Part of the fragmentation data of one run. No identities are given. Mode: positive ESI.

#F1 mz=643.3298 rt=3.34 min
86.0931 : 14; 132.1009 : 16; 157.1304 : 10; 183.1518 : 11; 187.0693 : 11; 226.1039 : 11; 226.1278 : 12; 229.1537 : 100; 230.1562 : 20; 236.0875 : 11;
286.1357 : 33; 302.0979 : 13; 387.1868 : 13; 415.1859 : 23; 453.1665 : 10; 455.2035 : 11; 528.3509 : 11; 643.3366 : 13

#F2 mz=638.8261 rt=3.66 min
147.0800 : 16; 186.1202 : 15; 187.1404 : 24; 200.9314 : 15; 203.1013 : 100; 230.1540 : 16; 281.1703 : 15; 287.1415 : 21; 290.1295 : 15; 298.1759 : 21;
321.1289 : 17; 387.1918 : 15; 438.2231 : 19; 479.8515 : 17; 500.2784 : 18; 563.2405 : 15; 591.7907 : 15; 594.3612 : 17

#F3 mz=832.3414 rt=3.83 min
157.1405 : 9; 206.0727 : 8; 229.1537 : 100; 229.1963 : 8; 230.1574 : 39; 231.1617 : 22; 257.1320 : 9; 447.1486 : 10; 583.2357 : 8; 594.2553 : 8;
639.1946 : 9; 700.3298 : 9; 735.3820 : 8; 742.2655 : 9; 763.7181 : 9; 766.7975 : 10; 830.1100 : 10; 832.3394 : 9

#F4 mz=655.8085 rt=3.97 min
102.0549 : 13; 118.1037 : 14; 203.1009 : 100; 204.1034 : 19; 215.1358 : 28; 248.1557 : 13; 263.0979 : 13; 263.1689 : 13; 283.1638 : 13; 355.6997 : 13;
360.1524 : 16; 496.5540 : 16; 510.8071 : 13; 518.7493 : 16; 523.0319 : 13; 528.2286 : 17; 635.7809 : 13; 645.8178 : 14

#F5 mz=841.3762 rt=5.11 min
116.0709 : 13; 166.0493 : 11; 227.1779 : 13; 254.1503 : 11; 281.1268 : 11; 302.1430 : 13; 304.1158 : 10; 317.1302 : 13; 323.1980 : 12; 352.2625 : 10;
377.2043 : 15; 407.8944 : 10; 437.1924 : 100; 437.2617 : 11; 438.1999 : 23; 549.9595 : 10; 614.3763 : 11; 648.9497 : 10

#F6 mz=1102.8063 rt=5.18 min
296.1577 : 12; 321.2679 : 12; 437.1878 : 15; 441.2034 : 13; 478.9158 : 13; 498.9589 : 12; 538.9216 : 13; 540.9134 : 26; 541.9196 : 16; 542.9061 : 59;
543.9191 : 15; 560.8986 : 59; 561.9058 : 26; 562.8981 : 100; 563.8953 : 50; 564.9019 : 65; 580.9270 : 11; 1075.9330 : 14

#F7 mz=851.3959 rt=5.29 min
119.0868 : 7; 173.0740 : 7; 175.1330 : 9; 185.0963 : 7; 283.2169 : 7; 313.3571 : 10; 330.0848 : 8; 353.3339 : 7; 388.7653 : 7; 437.1935 : 100;
438.1991 : 41; 442.2013 : 8; 554.2516 : 9; 564.9445 : 7; 570.9750 : 13; 574.7216 : 8; 575.5058 : 7; 672.9727 : 7

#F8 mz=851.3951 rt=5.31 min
119.0887 : 13; 165.0519 : 5; 227.1032 : 6; 235.0805 : 6; 266.1699 : 5; 405.9258 : 5; 415.2116 : 6; 416.2127 : 5; 437.1949 : 100; 437.3204 : 6;
438.1981 : 22; 439.2187 : 5; 470.2807 : 5; 500.2238 : 5; 531.5538 : 5; 532.7643 : 5; 621.3038 : 5; 678.1658 : 6

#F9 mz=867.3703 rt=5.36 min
48.0478 : 10; 142.9388 : 11; 214.0583 : 10; 214.1223 : 12; 227.1031 : 10; 238.8656 : 9; 245.1647 : 9; 281.1002 : 12; 292.9879 : 9; 323.1873 : 9;
418.1960 : 10; 436.8008 : 9; 453.1668 : 100; 454.1696 : 20; 455.2038 : 9; 645.1474 : 9; 675.0012 : 8; 748.4073 : 9

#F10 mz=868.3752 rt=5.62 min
207.1011 : 9; 251.1175 : 10; 279.0977 : 10; 347.2220 : 11; 401.1940 : 12; 437.1931 : 69; 438.1974 : 18; 439.1391 : 10; 453.1690 : 100; 454.1657 : 48;
455.1707 : 23; 485.4590 : 11; 526.7985 : 9; 631.7677 : 10; 639.9279 : 10; 665.0815 : 9; 757.2709 : 10; 828.8326 : 9

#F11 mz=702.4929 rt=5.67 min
101.0651 : 7; 133.0625 : 5; 147.1152 : 7; 152.9694 : 5; 286.2756 : 7; 288.2900 : 100; 288.3517 : 6; 289.2939 : 19; 289.3449 : 5; 335.8521 : 7;
339.2412 : 5; 363.4187 : 7; 395.0972 : 6; 415.1982 : 6; 423.2435 : 9; 437.1940 : 16; 573.1241 : 6; 657.0413 : 6

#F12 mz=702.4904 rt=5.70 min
96.0488 : 5; 244.8344 : 5; 269.9608 : 6; 279.2031 : 5; 288.2887 : 100; 289.2907 : 30; 290.2737 : 11; 308.0135 : 5; 318.2314 : 6; 319.2216 : 5;
339.2370 : 5; 357.2413 : 6; 358.2263 : 5; 426.0569 : 5; 437.1912 : 14; 438.1944 : 7; 512.1499 : 5; 586.3615 : 6

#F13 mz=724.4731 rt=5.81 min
84.0778 : 7; 184.0780 : 6; 201.1255 : 10; 259.1241 : 11; 343.0298 : 8; 357.7489 : 8; 385.1754 : 7; 398.3553 : 7; 416.2141 : 7; 417.4316 : 7;
437.1928 : 100; 437.2557 : 7; 438.1958 : 22; 439.2060 : 12; 527.1578 : 7; 578.0786 : 7; 585.0198 : 7; 595.2909 : 8

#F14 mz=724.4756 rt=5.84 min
104.1031 : 9; 142.1056 : 8; 215.7977 : 8; 239.0926 : 9; 307.1804 : 10; 405.1523 : 10; 419.2324 : 9; 425.1630 : 9; 428.2919 : 8; 434.7749 : 9;
437.1925 : 100; 437.2458 : 14; 438.1973 : 24; 439.2015 : 15; 447.7104 : 8; 470.8058 : 9; 551.1292 : 10; 596.9115 : 9

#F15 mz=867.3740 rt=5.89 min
238.0709 : 9; 275.1171 : 9; 287.1282 : 8; 333.2096 : 8; 367.1464 : 9; 400.7564 : 9; 430.1548 : 10; 437.1915 : 15; 449.2526 : 9; 453.1678 : 100;
454.1741 : 35; 455.1666 : 15; 471.1783 : 9; 555.5170 : 9; 570.0931 : 9; 585.2522 : 9; 606.5418 : 10; 637.5068 : 9

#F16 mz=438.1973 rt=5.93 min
63.9746 : 56; 147.1163 : 46; 162.0750 : 52; 165.0597 : 47; 183.1679 : 43; 197.0869 : 46; 222.9674 : 54; 253.1091 : 40; 299.2544 : 47; 303.1284 : 90;
316.1402 : 50; 318.1757 : 49; 319.1551 : 54; 331.2276 : 41; 337.1941 : 43; 379.1414 : 46; 419.2947 : 42; 438.2007 : 100

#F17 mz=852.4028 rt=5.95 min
296.2298 : 3; 437.1953 : 100; 438.1961 : 37; 439.2046 : 11; 440.2128 : 3

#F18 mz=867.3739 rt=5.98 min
93.0665 : 7; 140.0633 : 7; 286.2599 : 6; 354.2881 : 7; 414.7850 : 7; 437.1947 : 24; 444.1566 : 8; 446.1823 : 7; 452.3040 : 6; 453.1664 : 100;
453.2727 : 7; 454.1735 : 27; 454.2958 : 7; 455.1240 : 6; 455.1692 : 19; 567.2396 : 9; 737.0161 : 7; 807.0543 : 7

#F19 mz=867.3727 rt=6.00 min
199.0059 : 6; 335.2201 : 6; 387.1997 : 6; 397.2025 : 6; 410.0575 : 6; 436.2890 : 9; 437.1882 : 18; 438.1925 : 8; 453.1670 : 100; 453.2596 : 7;
454.1685 : 30; 455.1608 : 9; 456.1668 : 9; 491.1825 : 6; 507.0941 : 6; 543.1241 : 6; 679.2354 : 7; 772.2061 : 8

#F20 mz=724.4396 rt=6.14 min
104.1033 : 4; 119.0825 : 4; 129.0664 : 4; 137.0614 : 4; 165.0621 : 4; 171.0689 : 5; 174.0667 : 6; 180.9015 : 4; 262.9043 : 4; 415.2077 : 6;
437.1958 : 100; 437.3535 : 6; 438.1958 : 35; 439.1989 : 12; 440.2474 : 4; 453.1650 : 7; 454.1688 : 4; 499.1750 : 4

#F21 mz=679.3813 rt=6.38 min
143.0434 : 11; 172.0557 : 12; 205.1630 : 11; 264.2727 : 12; 271.9409 : 15; 282.2745 : 11; 306.8535 : 12; 313.2764 : 12; 355.2236 : 12; 367.0011 : 11;
367.2525 : 14; 392.9036 : 14; 402.1737 : 14; 437.1948 : 100; 438.1996 : 17; 507.1833 : 13; 549.4143 : 13; 564.7275 : 12

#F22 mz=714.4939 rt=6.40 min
100.0784 : 16; 104.1155 : 21; 121.0621 : 16; 129.0528 : 19; 201.1031 : 14; 252.2665 : 31; 282.2814 : 100; 283.2789 : 41; 284.2875 : 23; 300.2910 : 32;
303.1389 : 23; 413.2231 : 19; 437.1456 : 15; 437.1939 : 62; 438.1984 : 35; 439.2053 : 23; 577.5209 : 21; 611.3155 : 14

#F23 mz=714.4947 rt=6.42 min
130.0619 : 14; 211.2038 : 19; 235.1077 : 11; 252.2695 : 16; 265.2506 : 11; 282.1675 : 11; 282.2792 : 100; 283.2827 : 14; 300.2879 : 20; 301.1693 : 12;
316.3200 : 18; 393.3251 : 12; 401.2731 : 13; 437.1938 : 65; 437.2385 : 12; 438.1890 : 25; 439.1960 : 19; 458.1857 : 14

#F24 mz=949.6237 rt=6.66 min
104.1032 : 7; 105.1097 : 4; 184.0715 : 15; 185.0748 : 7; 186.0821 : 4; 285.2447 : 4; 305.6778 : 3; 313.2669 : 5; 315.3487 : 4; 476.2733 : 4;
479.3385 : 4; 496.3408 : 100; 496.4123 : 4; 497.3416 : 32; 498.2598 : 4; 498.3416 : 6; 518.3212 : 6; 519.3354 : 4

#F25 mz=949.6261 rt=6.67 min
53.9499 : 3; 104.1013 : 4; 184.0723 : 16; 308.1014 : 3; 346.3333 : 3; 409.9324 : 3; 454.2909 : 6; 459.2497 : 4; 478.3376 : 3; 496.3386 : 100;
497.3444 : 18; 498.2550 : 6; 498.3568 : 5; 507.4072 : 3; 518.3252 : 12; 519.3222 : 8; 685.5362 : 3

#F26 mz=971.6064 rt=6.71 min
104.1043 : 28; 175.1226 : 10; 184.0727 : 10; 255.2195 : 11; 414.3676 : 10; 425.0738 : 11; 437.1936 : 21; 496.3404 : 67; 497.3407 : 17; 518.3210 : 100;
518.4133 : 12; 519.3239 : 36; 520.3232 : 21; 522.3594 : 48; 534.3071 : 10; 589.2304 : 11; 637.8475 : 14; 763.4918 : 11

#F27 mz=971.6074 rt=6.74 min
104.1061 : 16; 149.0295 : 8; 184.0765 : 8; 312.0884 : 9; 432.4041 : 9; 436.1862 : 9; 459.2399 : 13; 459.2765 : 11; 477.2843 : 10; 496.3409 : 37;
497.3453 : 23; 518.2036 : 9; 518.3216 : 100; 519.3273 : 27; 522.3541 : 23; 522.4103 : 13; 556.2661 : 9; 675.6522 : 9

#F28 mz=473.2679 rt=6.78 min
57.9221 : 5; 134.1447 : 6; 140.0706 : 7; 145.9936 : 5; 192.9588 : 6; 224.9693 : 5; 258.2781 : 6; 291.1908 : 5; 313.2754 : 26; 364.1962 : 5;
397.2220 : 5; 415.2216 : 15; 417.2372 : 5; 433.2334 : 100; 433.3393 : 5; 434.2364 : 8; 458.2732 : 6; 470.3391 : 6

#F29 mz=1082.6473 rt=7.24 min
198.0561 : 10; 267.2701 : 11; 306.3347 : 9; 341.3041 : 43; 342.3112 : 32; 421.2715 : 12; 464.3147 : 16; 465.3178 : 11; 482.3250 : 100; 483.3311 : 58;
484.3364 : 13; 504.3105 : 15; 505.3042 : 11; 506.3067 : 10; 546.3521 : 12; 547.3440 : 11; 687.6242 : 9; 764.3425 : 10

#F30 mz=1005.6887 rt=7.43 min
104.1044 : 5; 184.0763 : 6; 341.3071 : 3; 482.3219 : 6; 506.3626 : 4; 520.2819 : 4; 524.3726 : 100; 525.3742 : 43; 526.2829 : 11; 526.3800 : 6;
547.3552 : 4

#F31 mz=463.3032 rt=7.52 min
95.0773 : 7; 104.0688 : 7; 112.0437 : 9; 118.0820 : 9; 133.0900 : 9; 150.1064 : 8; 157.0803 : 7; 166.0954 : 7; 174.0745 : 8; 237.1207 : 11;
294.3130 : 27; 312.3273 : 10; 322.3087 : 8; 327.1841 : 9; 337.1670 : 7; 382.3137 : 8; 436.1403 : 9; 463.3036 : 100

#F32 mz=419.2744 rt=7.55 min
104.0688 : 8; 118.0854 : 9; 131.0863 : 12; 135.1180 : 8; 155.0079 : 8; 159.0898 : 8; 161.9634 : 8; 166.0902 : 8; 171.1156 : 8; 189.1259 : 8;
201.0861 : 8; 230.1929 : 10; 243.0681 : 10; 256.2524 : 8; 270.2793 : 10; 297.1569 : 9; 348.1888 : 8; 419.2771 : 100

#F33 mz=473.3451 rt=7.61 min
83.0585 : 10; 85.1019 : 9; 111.0802 : 12; 129.1411 : 15; 155.1097 : 11; 174.0984 : 10; 177.0537 : 12; 184.1810 : 9; 249.1778 : 9; 251.0389 : 9;
251.1649 : 8; 305.8972 : 8; 325.1778 : 10; 327.2782 : 8; 355.2054 : 8; 395.1770 : 9; 463.2383 : 8; 473.3474 : 100

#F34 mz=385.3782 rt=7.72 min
85.0999 : 16; 102.0508 : 10; 107.0836 : 10; 120.0625 : 11; 130.0054 : 10; 138.1364 : 11; 143.0887 : 12; 145.1194 : 15; 179.1386 : 11; 204.1195 : 13;
207.1353 : 11; 231.1169 : 11; 234.0941 : 10; 241.2712 : 12; 281.1303 : 11; 290.2385 : 12; 324.3262 : 100; 325.3337 : 27

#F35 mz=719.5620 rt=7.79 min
97.0999 : 4; 109.1041 : 4; 184.0721 : 100; 185.0747 : 10; 299.3092 : 5; 313.0333 : 5; 313.2874 : 4; 321.2414 : 4; 341.3201 : 4; 366.2934 : 5;
375.2812 : 7; 377.2617 : 11; 378.2716 : 5; 400.7991 : 4; 520.4384 : 5; 577.5153 : 50; 578.5244 : 13; 719.5710 : 7

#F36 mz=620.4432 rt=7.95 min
98.9775 : 11; 131.1180 : 13; 163.1087 : 11; 184.0723 : 26; 251.2395 : 11; 291.2273 : 19; 297.9623 : 11; 306.2716 : 11; 307.1872 : 13; 320.2345 : 12;
321.2043 : 12; 321.2382 : 100; 322.2477 : 28; 335.1815 : 12; 347.2579 : 17; 349.2380 : 21; 618.4198 : 11; 620.4400 : 28

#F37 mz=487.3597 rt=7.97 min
83.0276 : 11; 132.1011 : 15; 140.0681 : 9; 154.0555 : 10; 159.1224 : 10; 169.1115 : 14; 203.1464 : 9; 210.9836 : 9; 222.1516 : 11; 226.2650 : 10;
294.1731 : 9; 361.3262 : 10; 369.2168 : 9; 401.2253 : 13; 424.2173 : 10; 440.2556 : 10; 467.2763 : 9; 487.3623 : 100

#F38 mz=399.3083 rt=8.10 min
91.0523 : 9; 93.0664 : 9; 101.0493 : 7; 119.0367 : 7; 123.1145 : 13; 136.9288 : 8; 143.1077 : 7; 163.1066 : 7; 175.0096 : 7; 179.0003 : 8;
184.0725 : 10; 187.1467 : 8; 198.1823 : 8; 296.2908 : 16; 311.2968 : 8; 325.1453 : 8; 339.2160 : 7; 399.3078 : 100

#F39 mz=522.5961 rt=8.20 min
93.0683 : 11; 184.0710 : 17; 190.0977 : 18; 193.0830 : 15; 194.1147 : 14; 264.2651 : 41; 265.2732 : 11; 270.2786 : 31; 270.3108 : 17; 282.2782 : 20;
307.0623 : 14; 325.2023 : 11; 353.2854 : 13; 383.3496 : 26; 409.2644 : 13; 425.4013 : 12; 463.9178 : 13; 522.5955 : 100

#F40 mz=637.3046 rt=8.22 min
161.1449 : 9; 184.0717 : 14; 190.1662 : 9; 211.0038 : 9; 258.1174 : 13; 295.1161 : 12; 335.1349 : 11; 337.0265 : 12; 338.0231 : 9; 355.2159 : 10;
393.0865 : 24; 425.4260 : 10; 469.1153 : 15; 525.1821 : 17; 581.2413 : 100; 582.2458 : 43; 634.4673 : 16; 637.3049 : 43

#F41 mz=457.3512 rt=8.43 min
50.9044 : 10; 79.0534 : 11; 81.0686 : 10; 105.0691 : 12; 128.1018 : 9; 156.1392 : 9; 158.0337 : 14; 168.0767 : 16; 175.1438 : 10; 189.0297 : 18;
229.1028 : 9; 232.2245 : 9; 325.3103 : 20; 334.8770 : 10; 392.3329 : 12; 413.3124 : 9; 438.3385 : 14; 457.3505 : 100

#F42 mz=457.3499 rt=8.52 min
108.0795 : 4; 114.0857 : 4; 130.0960 : 5; 144.0781 : 6; 156.1380 : 4; 157.1378 : 4; 171.1756 : 4; 174.1494 : 10; 258.2741 : 4; 261.1251 : 6;
267.2737 : 4; 290.1945 : 4; 325.3091 : 9; 381.3546 : 4; 383.3408 : 4; 422.3773 : 4; 454.4113 : 4; 457.3517 : 100

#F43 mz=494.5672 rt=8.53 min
89.0546 : 7; 95.0483 : 7; 98.9817 : 6; 104.1030 : 7; 125.0690 : 8; 206.9093 : 7; 224.1234 : 7; 225.0886 : 7; 271.3186 : 7; 272.2952 : 7;
276.1465 : 9; 284.2787 : 7; 308.1120 : 12; 318.2500 : 8; 334.2769 : 7; 364.1812 : 7; 479.3682 : 7; 494.5645 : 100

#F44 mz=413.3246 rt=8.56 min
86.0914 : 9; 102.0751 : 8; 105.0712 : 9; 111.1138 : 7; 113.0542 : 8; 132.1024 : 7; 139.1087 : 8; 149.1317 : 13; 153.0731 : 8; 166.0600 : 9;
184.0717 : 13; 189.1620 : 8; 199.1829 : 7; 202.0915 : 7; 235.1663 : 8; 279.1313 : 8; 374.2807 : 8; 413.3233 : 100

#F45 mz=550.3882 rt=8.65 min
109.0987 : 14; 119.0822 : 100; 120.0870 : 14; 129.0529 : 22; 133.0595 : 22; 134.0665 : 18; 140.1153 : 14; 173.0166 : 20; 219.1742 : 15; 263.1293 : 28;
270.2805 : 45; 307.2264 : 17; 378.3731 : 30; 409.3714 : 38; 410.3752 : 33; 419.1903 : 15; 461.8441 : 15; 548.4678 : 28

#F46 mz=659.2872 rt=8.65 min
119.0837 : 16; 211.0242 : 10; 264.2644 : 20; 265.2820 : 12; 267.1225 : 43; 323.1850 : 61; 324.1874 : 19; 333.2455 : 13; 361.2690 : 13; 365.2364 : 11;
375.2798 : 10; 376.2901 : 14; 415.1714 : 16; 502.4966 : 10; 582.2438 : 13; 583.2462 : 10; 639.3110 : 14; 659.2840 : 100

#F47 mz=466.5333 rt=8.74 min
85.0999 : 9; 111.0381 : 7; 111.1198 : 10; 119.0864 : 9; 121.0991 : 7; 138.0896 : 8; 147.0775 : 8; 148.0990 : 8; 177.0878 : 8; 179.1385 : 9;
208.7547 : 7; 226.2620 : 8; 242.2508 : 8; 242.2814 : 12; 333.2779 : 7; 354.4034 : 8; 461.4977 : 8; 466.5354 : 100

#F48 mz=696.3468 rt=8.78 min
184.0715 : 5; 393.0909 : 7; 525.1791 : 10; 581.2427 : 61; 582.2451 : 20; 583.2515 : 5; 637.3048 : 58; 637.3685 : 3; 638.3077 : 25; 638.3926 : 4;
639.3225 : 4; 659.2884 : 100; 660.2893 : 11

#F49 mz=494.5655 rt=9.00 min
101.0703 : 6; 135.0789 : 7; 140.0715 : 6; 197.1287 : 6; 203.1097 : 6; 242.2915 : 6; 264.2663 : 9; 266.2849 : 6; 270.3185 : 6; 283.2583 : 9;
312.2852 : 6; 361.2699 : 7; 369.2019 : 6; 382.3490 : 6; 448.0396 : 6; 448.9742 : 7; 452.2528 : 6; 494.5652 : 100

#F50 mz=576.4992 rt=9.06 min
97.0963 : 14; 104.1045 : 28; 184.0739 : 96; 193.1195 : 14; 208.1268 : 14; 210.1131 : 15; 219.1720 : 25; 220.1753 : 25; 221.1903 : 20; 249.1436 : 16;
264.2766 : 13; 296.0624 : 14; 298.3097 : 65; 307.1678 : 14; 474.1435 : 13; 485.3195 : 14; 530.1855 : 15; 576.4979 : 100

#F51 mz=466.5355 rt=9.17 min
85.0982 : 4; 87.1033 : 5; 97.1002 : 5; 103.0399 : 4; 118.0823 : 7; 121.0668 : 5; 126.0917 : 4; 131.0821 : 7; 155.0840 : 4; 160.9686 : 4;
184.0724 : 4; 191.1823 : 4; 207.9661 : 5; 242.2814 : 5; 360.3227 : 4; 449.3456 : 5; 464.4758 : 4; 466.5355 : 100

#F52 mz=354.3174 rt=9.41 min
80.0497 : 13; 82.0613 : 12; 86.0940 : 30; 90.9650 : 13; 94.0624 : 13; 95.0878 : 14; 98.9869 : 16; 124.9968 : 42; 131.0636 : 13; 137.1312 : 12;
148.0827 : 20; 172.8074 : 14; 184.0720 : 100; 230.1327 : 13; 256.2621 : 14; 263.2009 : 15; 264.2672 : 88; 265.2746 : 31

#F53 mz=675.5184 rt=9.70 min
90.0517 : 13; 109.0967 : 12; 124.0862 : 15; 132.0980 : 11; 167.1554 : 12; 184.0704 : 11; 258.2775 : 12; 272.1544 : 11; 361.3004 : 17; 377.2599 : 21;
393.2864 : 12; 405.2856 : 12; 619.5962 : 11; 672.6152 : 15; 673.3645 : 11; 673.4996 : 13; 673.6326 : 17; 675.5143 : 100

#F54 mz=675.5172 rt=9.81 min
203.0079 : 4; 207.9889 : 4; 271.2043 : 5; 279.1178 : 5; 329.3456 : 4; 335.1762 : 5; 377.2679 : 9; 453.1223 : 6; 509.1854 : 12; 512.2282 : 4;
565.2437 : 6; 566.2504 : 5; 604.4768 : 4; 613.5596 : 4; 621.3123 : 14; 660.8133 : 4; 673.6186 : 4; 675.5186 : 100

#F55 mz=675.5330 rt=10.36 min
104.1055 : 13; 105.0650 : 10; 118.0822 : 10; 137.0872 : 10; 142.9414 : 9; 184.0730 : 100; 185.0764 : 9; 195.1217 : 10; 207.1183 : 10; 242.1089 : 10;
259.2944 : 9; 292.3015 : 12; 318.2574 : 10; 339.2858 : 16; 348.1302 : 9; 377.2696 : 18; 672.6306 : 18; 673.6507 : 13

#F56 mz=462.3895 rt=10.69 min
108.0792 : 50; 119.0797 : 57; 135.1132 : 42; 163.1519 : 45; 177.1113 : 47; 183.1701 : 44; 191.1458 : 48; 194.1227 : 42; 280.1073 : 43; 291.2750 : 43;
324.3241 : 43; 403.2060 : 45; 405.3323 : 54; 420.3432 : 86; 437.2736 : 45; 444.4105 : 44; 460.3763 : 65; 462.3914 : 100

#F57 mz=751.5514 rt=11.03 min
86.0938 : 17; 164.9932 : 11; 184.0718 : 100; 185.0744 : 18; 196.1781 : 12; 361.2733 : 13; 387.2859 : 16; 390.2802 : 14; 516.1448 : 11; 551.3259 : 37;
552.3345 : 20; 607.3925 : 72; 607.5499 : 15; 608.4023 : 12; 663.4553 : 28; 664.4509 : 45; 685.4227 : 12; 749.4908 : 17

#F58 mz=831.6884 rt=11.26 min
115.1093 : 9; 121.9716 : 9; 166.0984 : 12; 168.1127 : 13; 184.0717 : 100; 227.2020 : 8; 264.2680 : 25; 265.2714 : 16; 384.3766 : 13; 427.4171 : 12;
618.6138 : 21; 630.6237 : 15; 631.6207 : 26; 632.6160 : 14; 633.6273 : 11; 648.6254 : 10; 649.6212 : 12; 829.6696 : 13

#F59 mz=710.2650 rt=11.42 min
118.0821 : 9; 184.0730 : 11; 551.3333 : 20; 607.3962 : 13; 608.3867 : 10; 651.2043 : 15; 652.2067 : 10; 663.4558 : 20; 664.4641 : 10; 667.2377 : 100;
668.2397 : 51; 669.2341 : 61; 670.2423 : 22; 671.2376 : 10; 672.2227 : 8; 687.2352 : 11; 708.2527 : 9; 710.2711 : 15

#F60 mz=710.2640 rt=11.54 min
101.0754 : 5; 184.0716 : 6; 439.1935 : 5; 552.3323 : 4; 608.3881 : 7; 651.2032 : 7; 652.2145 : 4; 663.4445 : 5; 664.4639 : 5; 667.2371 : 100;
668.2443 : 36; 669.2370 : 35; 670.2401 : 13; 685.2474 : 7; 707.4092 : 4; 707.6155 : 4; 708.2698 : 7; 710.2597 : 5

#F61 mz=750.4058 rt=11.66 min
109.0971 : 12; 184.0727 : 54; 184.0987 : 8; 185.0711 : 10; 387.2837 : 7; 393.3604 : 7; 439.2216 : 6; 482.6547 : 6; 605.5469 : 16; 708.4894 : 7;
709.3800 : 100; 710.3856 : 52; 711.3840 : 33; 712.3815 : 16; 746.6024 : 7; 748.4866 : 6; 748.6124 : 8; 750.4034 : 7

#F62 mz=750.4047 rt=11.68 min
48.0065 : 7; 119.0820 : 7; 131.0840 : 7; 184.0727 : 35; 337.2685 : 10; 384.3275 : 8; 421.2784 : 9; 493.4080 : 6; 605.5507 : 8; 606.5407 : 11;
611.5262 : 7; 709.3763 : 100; 710.3766 : 46; 711.3795 : 57; 712.3855 : 18; 747.5974 : 6; 748.5189 : 6; 748.6108 : 11

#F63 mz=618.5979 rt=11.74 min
101.0735 : 16; 111.0741 : 13; 124.0877 : 24; 130.0987 : 15; 166.0960 : 28; 182.1179 : 14; 235.2488 : 18; 283.2723 : 13; 305.3139 : 14; 415.4134 : 13;
418.3722 : 12; 424.2311 : 16; 498.3953 : 14; 522.1836 : 13; 531.5278 : 16; 616.5099 : 16; 616.5770 : 23; 618.6007 : 100

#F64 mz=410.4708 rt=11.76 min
86.0710 : 12; 96.0452 : 10; 97.0953 : 9; 99.0463 : 9; 101.0673 : 9; 138.1248 : 10; 149.0248 : 10; 175.1096 : 10; 184.0703 : 9; 216.1227 : 11;
242.2836 : 16; 257.1383 : 9; 259.2528 : 11; 332.3864 : 8; 404.3738 : 8; 407.4937 : 9; 408.4355 : 8; 410.4715 : 100

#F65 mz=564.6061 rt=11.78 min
112.0544 : 18; 119.0863 : 16; 132.1040 : 15; 136.1113 : 16; 264.2680 : 19; 270.2882 : 15; 282.2795 : 15; 282.3144 : 15; 284.2974 : 19; 300.3147 : 16;
310.3070 : 25; 311.3185 : 21; 312.3660 : 15; 327.3929 : 16; 522.5742 : 20; 562.5368 : 18; 562.5868 : 18; 564.6077 : 100

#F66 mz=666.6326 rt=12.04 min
130.0481 : 9; 252.2641 : 31; 264.2667 : 100; 264.3203 : 10; 265.2732 : 18; 282.2773 : 24; 495.2614 : 16; 533.3599 : 10; 551.3190 : 13; 607.3841 : 11;
616.5954 : 21; 618.5982 : 11; 628.5998 : 15; 629.3662 : 18; 630.6123 : 9; 631.6240 : 10; 647.6226 : 9; 662.6418 : 10

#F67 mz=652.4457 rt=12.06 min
201.0801 : 13; 241.2118 : 12; 252.2682 : 34; 264.2688 : 100; 265.2684 : 29; 274.2693 : 12; 282.2769 : 19; 301.0894 : 12; 311.2839 : 13; 383.1373 : 11;
437.9138 : 12; 495.2583 : 41; 523.4214 : 12; 553.3337 : 19; 607.3926 : 19; 632.6215 : 14; 649.3483 : 11; 650.6475 : 12

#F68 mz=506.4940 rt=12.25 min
93.0665 : 35; 95.0821 : 33; 147.0752 : 36; 153.1589 : 35; 163.1117 : 40; 254.2853 : 43; 258.2822 : 57; 264.2727 : 39; 270.2850 : 35; 282.3159 : 100;
286.3106 : 43; 417.3025 : 40; 436.1989 : 37; 463.2893 : 44; 492.5583 : 63; 503.3410 : 48; 504.5168 : 52; 504.5893 : 35

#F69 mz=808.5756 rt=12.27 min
120.9681 : 11; 146.9810 : 10; 161.0818 : 12; 184.0722 : 100; 231.2165 : 11; 252.2619 : 11; 319.2612 : 10; 494.5800 : 12; 603.5552 : 10; 605.5836 : 9;
625.5203 : 16; 691.6597 : 10; 715.5390 : 11; 749.5101 : 19; 750.4982 : 13; 752.5566 : 10; 804.6265 : 11; 806.5499 : 12

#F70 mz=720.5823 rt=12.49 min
101.0690 : 7; 125.0006 : 8; 135.1170 : 8; 183.1702 : 9; 184.0719 : 100; 186.0737 : 7; 245.1395 : 8; 256.2364 : 7; 305.2535 : 10; 383.2155 : 7;
522.5901 : 8; 567.4747 : 9; 577.5166 : 9; 579.5335 : 9; 605.5500 : 7; 660.5695 : 9; 716.7192 : 10; 717.6508 : 11

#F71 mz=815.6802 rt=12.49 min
137.1310 : 16; 184.0725 : 100; 198.1623 : 15; 252.2648 : 27; 264.2642 : 34; 265.2711 : 23; 388.1186 : 16; 597.6339 : 14; 605.6099 : 19; 606.3365 : 15;
616.6030 : 59; 617.6073 : 33; 618.6160 : 20; 634.6144 : 17; 674.6211 : 15; 693.4586 : 14; 756.5637 : 15; 797.6625 : 21

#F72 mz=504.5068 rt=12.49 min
94.0623 : 44; 95.0830 : 49; 107.0793 : 44; 123.1113 : 44; 139.0770 : 56; 149.0924 : 40; 155.0092 : 45; 214.2209 : 53; 225.0674 : 41; 240.2622 : 48;
254.2768 : 54; 284.2889 : 74; 287.2251 : 40; 291.1022 : 51; 339.1970 : 53; 425.4830 : 42; 502.4529 : 75; 502.4925 : 100

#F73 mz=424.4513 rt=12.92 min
97.1022 : 14; 102.0945 : 12; 126.1274 : 10; 128.1177 : 11; 149.0177 : 10; 177.0803 : 11; 198.2246 : 14; 200.1989 : 17; 213.1022 : 12; 228.1143 : 10;
228.2332 : 15; 256.2644 : 14; 283.9074 : 10; 301.2806 : 10; 308.2941 : 11; 377.2600 : 10; 383.4116 : 10; 424.4543 : 100

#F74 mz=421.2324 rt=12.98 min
94.0624 : 35; 102.0898 : 29; 133.0992 : 31; 137.1312 : 29; 146.9787 : 35; 175.1488 : 28; 199.0815 : 27; 200.2007 : 100; 228.2327 : 47; 242.1797 : 31;
321.1436 : 39; 333.2309 : 27; 366.1866 : 33; 373.3421 : 34; 380.1946 : 38; 382.2905 : 32; 403.2348 : 28; 419.3327 : 32

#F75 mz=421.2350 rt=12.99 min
85.0324 : 54; 109.1032 : 52; 116.1100 : 57; 124.1197 : 60; 143.0820 : 59; 172.0538 : 59; 179.1419 : 72; 198.1046 : 48; 200.2014 : 100; 221.1759 : 56;
237.1370 : 47; 249.1031 : 48; 287.1559 : 80; 293.1899 : 47; 304.3667 : 50; 321.1432 : 50; 390.3640 : 50; 419.3222 : 56

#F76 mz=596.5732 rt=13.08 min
105.0670 : 12; 118.0822 : 12; 181.9459 : 11; 227.1992 : 13; 252.2656 : 17; 264.2680 : 100; 265.2708 : 27; 282.2793 : 30; 283.2844 : 21; 386.3241 : 12;
423.1419 : 12; 481.5084 : 14; 482.5320 : 11; 520.5199 : 12; 530.9219 : 12; 576.5732 : 18; 577.5779 : 17; 593.5504 : 12

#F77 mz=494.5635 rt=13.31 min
123.0762 : 12; 167.0859 : 10; 184.0722 : 11; 187.9280 : 12; 192.1204 : 10; 203.9804 : 11; 217.1260 : 10; 219.0547 : 11; 242.2757 : 10; 245.0373 : 10;
264.2657 : 10; 294.2723 : 12; 317.0030 : 11; 374.2608 : 13; 377.2857 : 10; 421.1853 : 10; 474.3287 : 10; 494.5643 : 100

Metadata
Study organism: Pseudomonas aeruginosa group
MS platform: maXis
Material: sputum culture in artificial CF medium
Setting: pH 7
Health: cystic fibrosis
Project: WinCF pH Experiments
